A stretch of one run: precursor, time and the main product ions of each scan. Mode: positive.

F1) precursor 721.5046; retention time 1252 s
mz,intensity
184.1110,999
663.4293,732
280.3087,358
598.6696,224
596.8048,159
705.5461,102
711.4407,91
666.5203,81
664.2548,76
282.3399,62
575.7324,59
597.6826,57
678.7202,47
702.9191,44
703.7684,41
580.9512,38
467.2891,35
166.1915,34
439.2904,28
434.5175,28
417.8660,25

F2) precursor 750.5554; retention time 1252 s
mz,intensity
184.0734,999
185.0768,239
146.9818,121
186.0784,95
495.2325,62
183.1916,38
474.4345,37
219.9177,36
643.4594,35
188.9137,35
464.8532,35
226.1162,31
339.7495,31
243.0551,31
275.8067,31

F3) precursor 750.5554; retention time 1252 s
mz,intensity
392.2466,999
390.2823,916
626.5239,656
364.2784,609
184.0818,541
625.5955,481
663.4409,341
732.5921,335
359.2742,260
387.3569,246
361.2645,237
664.4637,130
627.6215,119
609.6074,111
391.3602,105
393.3347,101
185.0777,94
707.5517,79
733.6252,77
365.2777,71
610.5438,67
360.2651,63
186.1696,51
706.5041,31
362.2471,28
604.6862,25
388.3273,24
652.5775,20

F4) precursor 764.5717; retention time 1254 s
mz,intensity
102.1274,999
184.0726,120
495.2279,44
185.0773,40
496.2448,39
361.2762,37
387.2863,37
404.2899,30
344.1955,29
683.9033,26
719.4980,23
477.8482,21
319.1094,21
295.1466,21
647.7739,20

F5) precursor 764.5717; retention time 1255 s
mz,intensity
404.3271,999
378.1993,384
746.6998,236
361.3143,212
387.3214,187
623.4871,124
663.5714,104
184.0237,66
664.6370,33
479.3890,32
378.9654,28
721.6245,25
480.3204,25
607.4620,24
720.6852,23
609.6912,23
306.2832,23
185.1305,22
343.3897,21

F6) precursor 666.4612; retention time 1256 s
mz,intensity
497.2720,999
498.2746,960
554.3378,935
553.3351,613
496.2682,353
610.4005,319
441.2093,145
552.3318,102
609.3981,86
442.2109,84
440.2051,77
495.2586,61
666.4590,42

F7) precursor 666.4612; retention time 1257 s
mz,intensity
610.4255,999
609.5570,360
554.3450,125
553.3637,91
608.6389,40

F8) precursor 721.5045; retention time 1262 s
mz,intensity
184.1903,999
186.1977,179
664.4674,125
665.8680,116
703.8751,84
597.5597,76
705.5414,73
336.0948,61
415.4288,50
185.0449,47
478.5598,43
596.5177,24
306.9890,23
392.4184,21

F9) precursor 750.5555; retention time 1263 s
mz,intensity
390.2747,999
663.4172,305
361.2675,203
625.5013,180
392.3500,166
184.1482,159
732.4514,131
609.4888,131
664.4742,107
359.2665,87
626.6214,70
364.2731,69
706.5810,66
707.5463,60
733.4395,47
185.1881,44
187.1425,37
390.9141,37
627.5869,25
587.7332,24
578.8561,24
465.4458,23

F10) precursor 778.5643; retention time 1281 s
mz,intensity
393.2586,999
390.2781,748
392.2978,695
760.5902,540
394.2474,507
386.2521,368
389.3142,287
387.2642,230
385.2387,197
759.8505,64
637.5923,55
295.2900,21

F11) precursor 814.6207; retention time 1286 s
mz,intensity
184.0862,999
185.0382,234
771.5193,171
796.6724,120
186.0195,57
530.3375,53
367.2412,51
755.6403,30

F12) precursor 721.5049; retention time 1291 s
mz,intensity
184.0732,999
185.0768,139
124.9995,31
598.5529,27
146.9816,22
662.4927,21

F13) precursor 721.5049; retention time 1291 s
mz,intensity
184.0558,999
662.5853,129
185.0657,122
597.5811,114
469.5573,102
703.6326,86
704.7543,62
702.4933,57
661.5839,35
575.6135,32
663.5813,32
166.0867,28
623.4839,27
639.6365,27
596.6340,26
660.5449,23
685.9463,22
411.3776,21

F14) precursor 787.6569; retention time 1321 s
mz,intensity
184.0509,999
185.0392,276
769.5931,251
186.0145,108

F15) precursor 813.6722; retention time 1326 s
mz,intensity
184.0428,999
185.0489,259
795.7248,249
186.0293,72
794.7980,22

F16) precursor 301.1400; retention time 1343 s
mz,intensity
245.0236,999
283.2176,811
240.9413,464
170.9568,360
282.3255,349
227.2169,185
255.3097,177
137.1598,151
186.9096,134
189.0724,130
243.0407,117
151.1786,103
147.1456,90
203.1459,88
232.1101,80
260.2628,75
182.1268,68
200.1621,67
114.8889,67
133.1066,65
272.0925,62
212.0190,56
111.0901,53
161.0872,51
239.0331,50

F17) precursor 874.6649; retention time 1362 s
mz,intensity
814.6562,999
815.5623,482
184.0497,440
526.3138,113
813.7714,83
588.5019,34
690.5999,30
691.5974,22

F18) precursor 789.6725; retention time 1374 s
mz,intensity
184.0733,999
185.0768,178
186.0779,46

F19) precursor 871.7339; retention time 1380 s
mz,intensity
688.4883,999
812.5899,583
813.6918,147
853.7938,112
633.4484,104
811.6244,78
825.8771,64
852.9575,51
689.1016,42
573.4915,41
632.7722,29
686.8196,27
703.3821,26
776.8321,26
786.7208,25
794.7750,25
632.0582,23
850.9471,20

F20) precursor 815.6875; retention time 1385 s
mz,intensity
184.0151,999
797.6844,264
185.0109,248
186.0063,79
796.6730,55
806.7579,38
815.6990,36
604.6986,24
513.7889,21
785.9483,21

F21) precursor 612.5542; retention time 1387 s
mz,intensity
577.4576,999
595.5106,821
313.2133,795
339.2654,678
264.2171,120
390.4291,104
594.3945,56
311.2279,43
283.2410,22

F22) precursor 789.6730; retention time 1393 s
mz,intensity
184.0485,999
771.6201,226
185.0041,208
186.0158,88
665.5651,37
730.6131,36

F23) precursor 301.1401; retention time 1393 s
mz,intensity
244.9607,999
283.2141,791
171.1784,327
282.2159,232
246.0097,197
265.2380,156
241.0472,128
255.1838,94
217.1486,93
238.1040,91
260.0916,81
236.8094,80
239.2736,80
177.2119,68
133.1512,57
227.0822,53
259.0201,47
199.1523,41

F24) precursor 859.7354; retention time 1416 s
mz,intensity
184.0733,999
386.2772,167
385.2732,155
185.0762,92
600.6080,64
104.1067,61
764.5849,59
640.5948,57
781.5602,56
621.3645,52
618.6172,50
475.3735,46
676.5387,44
841.6253,43
526.3552,39
574.4599,35
125.0000,34
800.5325,31
376.3935,30
474.3669,29
585.4236,28
511.8539,27
245.2379,24
121.1005,24
641.5967,24
95.0848,23
830.9532,22
789.6539,22
206.7766,21
547.6978,20

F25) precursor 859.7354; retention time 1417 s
mz,intensity
475.3572,999
474.3271,996
841.4813,808
829.8606,594
823.7510,391
824.7009,244
621.3575,225
386.2542,203
676.5404,155
800.6420,152
385.2943,149
830.6760,131
469.3922,128
574.5231,113
184.0198,101
842.3074,82
799.6824,79
413.2541,73
718.6185,63
619.6368,63
850.7215,61
618.6886,60
620.4952,59
695.9088,49
585.4918,44
825.8055,41
817.7988,41
781.6669,41
801.7610,36
635.2973,35
696.8140,34
600.7493,33
767.9860,32
764.7345,29
658.6251,29
575.4562,28

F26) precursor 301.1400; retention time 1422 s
mz,intensity
301.1359,999
245.0735,119
283.3013,78
282.2740,28
241.1842,27
240.2961,27
227.1177,22
242.2064,14
232.2026,12
225.2271,11
107.0980,9
243.1369,8
205.2355,8
252.2880,8
255.2444,7
189.0649,7
254.1533,7
269.2379,7
130.9507,7
167.8688,6
199.2529,6
239.2321,6
284.2721,5
111.1139,5

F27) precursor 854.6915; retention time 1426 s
mz,intensity
184.0615,999
794.6687,281
795.6331,175
185.0189,129

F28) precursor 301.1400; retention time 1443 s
mz,intensity
245.1418,999
283.3112,691
282.3232,445
240.2536,436
273.2354,238
239.1695,225
258.0968,191
209.1657,151
131.1736,120
240.9797,119
149.0933,108
215.2198,102
171.0638,95
269.1139,92
255.2455,90
189.0999,84
259.1882,82
219.8139,71
254.2122,70
284.2221,64
187.1336,61
270.3010,49
217.1299,49
199.0672,46
205.1521,42
176.1952,41
175.1962,38
191.1986,38

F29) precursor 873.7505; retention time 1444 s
mz,intensity
184.0733,999
635.3917,246
654.6135,210
778.6055,159
633.3898,137
104.1064,118
655.6273,112
185.0759,111
690.5521,108
599.4473,101
814.5609,85
855.6252,78
834.5967,69
706.7418,65
474.9646,58
828.4504,57
842.5359,57
447.4383,57
674.2880,57
97.9788,52
122.8438,51
246.1481,49
148.9358,43

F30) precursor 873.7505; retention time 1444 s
mz,intensity
855.5162,999
837.7950,837
635.5297,598
838.7943,494
690.6709,407
814.6580,328
856.6880,200
839.8219,191
599.5333,152
634.5510,118
690.0288,91
778.6967,90
815.7557,86
827.6891,78
688.6255,74
813.7656,74
843.6106,62
483.4041,54
672.5726,47
782.2658,44
184.1122,44
309.3190,43
705.5283,42
853.9744,41
704.6595,39
691.4885,37
781.6245,36
844.5018,35
836.8145,34
797.7343,33
488.5370,33
841.1375,31
500.8681,29
574.5991,27
801.7361,26
600.7597,26

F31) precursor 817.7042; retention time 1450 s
mz,intensity
184.0163,999
758.6770,350
799.6944,296
185.0443,212
186.0607,87
798.5745,52
693.7282,41

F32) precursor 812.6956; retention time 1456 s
mz,intensity
184.0733,999
264.2679,132
185.0766,109
124.9995,46
252.2701,23

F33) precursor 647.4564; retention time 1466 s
mz,intensity
647.4591,999
441.2927,148
442.2956,62
347.1778,40
591.3972,31
592.4005,19
385.2300,17
403.2406,15
348.1810,11
189.1642,8
147.1172,7
386.2331,6
443.2994,6
404.2443,5

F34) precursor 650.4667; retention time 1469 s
mz,intensity
443.4327,999
593.5474,556
441.7924,312
592.7792,184
386.4594,127
387.8809,107
348.3851,80
594.4963,57
349.6848,43
537.5224,37
481.5406,24

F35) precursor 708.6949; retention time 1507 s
mz,intensity
650.6678,999
632.6536,696
690.7640,164
691.7079,99
411.3834,74
663.5770,65
673.6319,43
652.6878,38
581.4178,38
690.0427,38
648.5722,28
580.2911,25
582.4819,23
341.3655,23
651.7413,21

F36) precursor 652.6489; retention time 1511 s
mz,intensity
634.6482,999
298.3099,228
280.2996,113
268.2997,112
282.3153,108
354.3728,104
284.2949,76
616.6394,62
316.3208,58
301.2925,33
368.3886,32
266.2841,32
300.2887,31
282.2792,23

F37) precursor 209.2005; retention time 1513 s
mz,intensity
148.9843,999
191.0136,841
167.0252,568
139.1654,223
182.1593,197
190.1878,60
153.1255,40
166.1771,30

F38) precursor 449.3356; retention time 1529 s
mz,intensity
290.2098,999
291.1736,910
141.1440,740
142.1815,726
431.4354,485
289.1557,420
309.1375,412
308.2770,327
99.1222,267
393.0294,173
143.1340,160
391.0707,101
389.3293,97
307.2877,95
293.0431,93
151.0898,71
292.0521,67
390.1182,62
288.1910,61
430.3914,61
319.1935,55
337.2590,55
149.1223,50
335.1635,47
441.0721,46
239.2715,40
392.2497,40
406.8595,40
349.1989,38
413.3414,37
363.2590,35
318.1368,34
293.9305,34
333.2343,33
212.2514,33
350.2902,33

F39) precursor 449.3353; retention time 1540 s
mz,intensity
289.0461,999
149.0235,880
150.0266,851
307.0547,560
232.9832,508
231.9815,383
293.0044,266
90.0807,259
359.9301,227
166.0345,225
124.0264,215
114.1112,197
112.0475,197
291.9174,192

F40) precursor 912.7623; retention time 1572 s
mz,intensity
601.5369,999
895.7192,666
603.5089,115
877.7325,89
613.4684,51
599.5329,31
615.4764,29

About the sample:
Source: Homo sapiens
Preparation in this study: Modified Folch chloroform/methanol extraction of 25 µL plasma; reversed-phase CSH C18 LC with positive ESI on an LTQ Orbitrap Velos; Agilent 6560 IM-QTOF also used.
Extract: modified Folch chloroform/methanol
Material: plasma
Method: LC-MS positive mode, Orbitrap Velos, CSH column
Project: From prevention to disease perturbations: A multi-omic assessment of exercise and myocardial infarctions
